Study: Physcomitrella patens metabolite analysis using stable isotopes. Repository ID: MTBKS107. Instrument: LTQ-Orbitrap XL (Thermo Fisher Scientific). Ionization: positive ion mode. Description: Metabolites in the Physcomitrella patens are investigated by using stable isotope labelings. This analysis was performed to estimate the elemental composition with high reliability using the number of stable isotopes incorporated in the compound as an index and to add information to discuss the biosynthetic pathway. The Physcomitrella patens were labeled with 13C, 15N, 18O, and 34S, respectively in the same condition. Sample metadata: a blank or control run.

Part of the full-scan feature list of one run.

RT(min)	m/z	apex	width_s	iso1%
37.27	149.023	4.0e3	88	-
37.31	295.261	6.9e3	17	-
37.31	392.301	4.8e3	78	-
37.31	578.316	4.5e3	72	-
37.31	180.990	3.8e3	25	-
37.31	188.647	3.1e3	31	-
37.35	322.295	5.4e3	17	-
37.35	345.191	5.0e3	325	-
37.43	370.222	3.7e3	27	-
37.43	371.207	3.6e3	59	-
37.43	546.291	3.1e3	17	-
37.47	247.165	1.0e4	12	-
37.47	514.301	4.7e3	20	-
37.47	602.354	3.5e3	20	-
37.47	403.233	3.1e3	47	-
37.51	110.008	4.3e3	40	-
37.51	580.333	4.0e3	91	-
37.51	836.537	3.8e3	20	-
37.51	401.253	3.6e3	35	-
37.55	414.249	5.2e3	459	-
37.55	139.988	4.0e3	40	-
37.55	508.275	3.9e3	102	-
37.55	320.243	3.2e3	23	-
37.60	283.190	7.0e3	187	-
37.60	424.291	3.2e3	22	-
37.64	328.248	9.0e3	176	-
37.64	225.185	3.3e3	15	-
37.64	343.175	3.3e3	15	-
37.68	300.217	6.6e3	114	-
37.73	353.341	5.9e3	153	-
37.73	366.285	4.6e3	20	-
37.73	225.149	4.5e3	61	-
37.73	401.217	4.3e3	20	-
37.73	417.248	4.0e3	23	-
37.77	449.156	6.2e3	36	-
37.77	544.312	4.0e3	56	-
37.77	534.364	3.8e3	40	-
37.77	371.207	3.5e3	49	-
37.81	477.289	3.7e3	38	-
37.81	420.314	3.5e3	69	-
